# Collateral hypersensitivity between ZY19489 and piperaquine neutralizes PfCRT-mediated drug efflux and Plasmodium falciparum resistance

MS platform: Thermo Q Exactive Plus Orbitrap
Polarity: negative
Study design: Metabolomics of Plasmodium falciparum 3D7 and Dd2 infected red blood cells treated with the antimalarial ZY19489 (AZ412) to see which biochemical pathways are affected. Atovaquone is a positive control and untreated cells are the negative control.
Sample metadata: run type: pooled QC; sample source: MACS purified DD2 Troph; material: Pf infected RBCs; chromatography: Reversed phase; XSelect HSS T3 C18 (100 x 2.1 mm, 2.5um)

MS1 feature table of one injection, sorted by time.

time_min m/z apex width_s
15.44 226.070 1.5e5 7
15.44 116.072 1.3e5 8
15.44 259.097 1.0e5 7
15.44 258.207 7.3e4 11
15.44 258.101 7.3e4 6
15.45 184.134 1.0e5 12
15.48 233.103 4.6e5 7
15.48 219.087 1.7e5 6
15.48 181.123 1.6e5 6
15.48 218.031 1.1e5 6
15.48 157.051 8.6e4 10
15.48 290.198 7.5e4 13
15.48 243.124 7.3e4 10
15.49 188.093 2.2e5 4
15.49 261.134 1.5e5 5
15.49 219.028 8.5e4 6
15.50 632.096 7.2e4 7
15.51 168.103 3.1e5 4
15.51 304.553 1.6e5 5
15.52 328.250 8.8e4 11
15.56 503.960 1.9e5 7
15.56 657.942 1.6e5 7
15.60 465.983 5.6e5 6
15.60 579.027 2.6e5 5
15.60 495.081 9.0e4 9
15.60 359.125 8.6e4 6
15.60 443.229 6.4e4 7
15.61 333.111 5.7e5 9
15.61 481.085 1.4e5 9
15.61 457.245 8.0e4 9
15.61 439.159 6.4e4 8
15.62 323.131 1.2e5 8
15.62 385.187 7.5e4 9
15.63 603.262 8.8e4 7
15.63 463.187 6.9e4 9
15.64 627.123 3.1e5 6
15.64 300.218 1.0e5 9
15.67 543.965 1.4e5 5
15.68 697.948 7.8e4 7
15.69 303.192 2.7e5 12
15.71 388.945 2.4e5 6
15.72 286.166 2.7e5 14
15.72 462.898 1.3e5 9
15.72 787.943 1.1e5 5
15.72 262.122 7.8e4 8
15.72 534.197 7.6e4 6
15.73 658.926 2.2e5 8
15.73 441.920 7.5e4 8
15.74 552.893 4.3e5 6
15.74 364.877 6.9e4 5
15.75 402.995 1.3e5 6
15.75 796.871 1.2e5 5
15.76 504.944 2.8e5 9
15.76 362.920 2.4e5 7
15.76 706.876 1.3e5 5
15.76 770.903 1.1e5 6
15.76 290.948 8.3e4 6
15.77 282.148 5.8e5 11
15.77 264.984 8.7e4 6
15.77 508.977 7.1e4 7
15.78 350.180 9.8e4 5
15.78 264.958 8.8e4 7
15.79 306.192 7.1e4 16
15.79 523.168 6.8e4 6
15.82 400.945 6.3e5 5
15.82 771.948 4.3e5 8
15.84 506.004 9.5e4 11
15.85 744.084 1.9e5 5
15.85 547.733 1.0e5 7
15.85 357.276 8.5e4 17
15.85 784.150 7.8e4 6
15.86 505.869 6.5e4 7
15.87 314.234 7.7e4 8
15.88 524.961 3.2e5 7
15.88 778.460 1.1e5 5
15.88 513.973 6.8e4 9
15.89 603.956 4.8e5 7
15.89 621.930 1.2e5 7
15.89 646.882 1.1e5 7
15.89 525.462 9.2e4 6
15.93 734.864 3.6e5 9
15.93 366.928 3.4e5 2
15.93 620.426 2.2e5 6
15.93 703.935 1.1e5 12
15.93 532.443 1.0e5 7
15.93 393.384 8.3e4 8
15.93 612.944 7.0e4 7
15.94 300.255 1.7e5 23
15.94 313.129 1.2e5 7
15.94 293.140 8.6e4 7
15.94 502.965 6.8e4 6
15.96 373.151 1.1e5 7
15.97 411.396 9.2e4 11
16.04 392.264 2.1e5 7
16.04 391.268 9.0e4 7
16.06 266.104 6.6e4 6
16.08 415.355 2.3e5 19
16.11 254.067 6.3e4 6
16.13 361.271 4.2e5 11
16.13 347.256 1.3e5 10
16.13 337.227 1.1e5 10
16.13 275.069 7.3e4 5
16.14 256.229 2.7e5 8
16.15 343.261 9.0e4 14
16.17 528.237 7.9e4 7
16.19 428.132 8.9e4 9
16.25 343.140 2.5e5 7
16.25 333.112 1.5e5 6
16.31 272.114 2.8e5 6
16.31 652.212 1.6e5 7
16.35 260.187 9.7e4 21
16.37 340.261 7.3e4 9
16.38 371.060 4.9e5 7
16.40 399.323 2.2e5 14
16.40 270.208 1.8e5 10
16.40 356.208 1.5e5 10
16.40 375.279 6.7e4 10
16.41 385.308 1.2e5 11
16.42 300.218 9.6e4 16
16.43 263.035 2.2e5 19
16.43 261.042 2.1e5 22
16.43 270.135 1.6e5 7
16.43 254.213 1.2e5 9
16.43 268.228 1.1e5 9
16.43 256.119 7.5e4 33
16.44 306.045 8.3e4 37
16.44 305.049 6.3e4 33
16.46 293.080 1.7e5 5
16.46 364.214 1.6e5 7
16.46 382.224 7.1e4 6
16.47 262.038 3.5e5 19
16.47 298.239 1.2e5 10
16.47 378.229 7.4e4 5
16.47 260.046 7.3e4 16
16.53 284.224 1.1e5 14
16.54 316.141 1.2e5 12
16.57 397.308 1.6e5 10
16.57 273.182 8.4e4 9
16.59 415.318 1.0e5 12
16.59 260.151 7.7e4 28
16.62 250.181 9.0e4 9
16.63 594.005 9.4e4 8
16.64 285.255 9.2e4 14
16.65 265.127 3.9e5 10
16.65 388.271 1.7e5 10
16.65 358.224 1.2e5 16
16.65 432.261 8.0e4 7
16.65 515.407 7.1e4 9
16.66 273.113 4.3e5 9
16.66 272.117 3.2e5 9
16.66 327.199 2.8e5 6
16.66 264.131 1.8e5 10
16.66 333.192 9.4e4 9
16.66 357.049 9.2e4 8
16.66 316.124 9.0e4 8
16.66 317.120 9.0e4 9
16.66 271.121 7.9e4 9
16.66 326.202 6.3e4 6
16.67 341.195 9.1e4 6
16.69 287.129 6.9e4 9
16.70 517.423 1.6e5 7
16.70 446.349 7.3e4 7
16.71 535.085 2.9e5 7
16.75 296.187 2.8e5 9
16.75 392.265 1.2e5 10
16.75 290.198 6.5e4 33
16.76 261.135 1.3e5 7
16.77 282.148 3.9e5 4
16.78 256.156 1.7e5 9
16.80 292.177 7.8e4 10
16.80 395.292 6.9e4 12
16.81 282.148 4.4e5 6
16.81 360.182 1.6e5 10
16.81 359.186 1.2e5 9
16.81 300.218 1.0e5 10
16.81 272.168 8.3e4 13
16.81 387.287 8.2e4 11
16.87 287.198 3.4e5 15
16.87 263.153 9.5e4 14
16.87 300.182 8.3e4 11
16.88 264.245 6.4e4 13
16.91 268.228 1.8e5 20
16.97 357.313 4.3e5 28
16.98 259.167 3.6e5 14
16.98 393.290 9.7e4 24
16.99 295.143 7.4e4 16
17.01 808.120 1.8e5 7
17.01 359.125 1.6e5 7
17.02 328.250 7.1e4 10
17.03 264.161 6.5e4 10
17.11 459.308 7.3e4 7
17.12 294.133 1.4e5 9
17.12 413.339 1.1e5 12
17.13 317.158 3.4e5 9
17.14 634.322 5.5e5 9
17.15 326.198 1.9e5 10
17.17 302.197 3.5e5 14
17.25 285.255 1.9e5 14
17.26 355.261 4.1e5 10
17.26 345.276 1.7e5 16
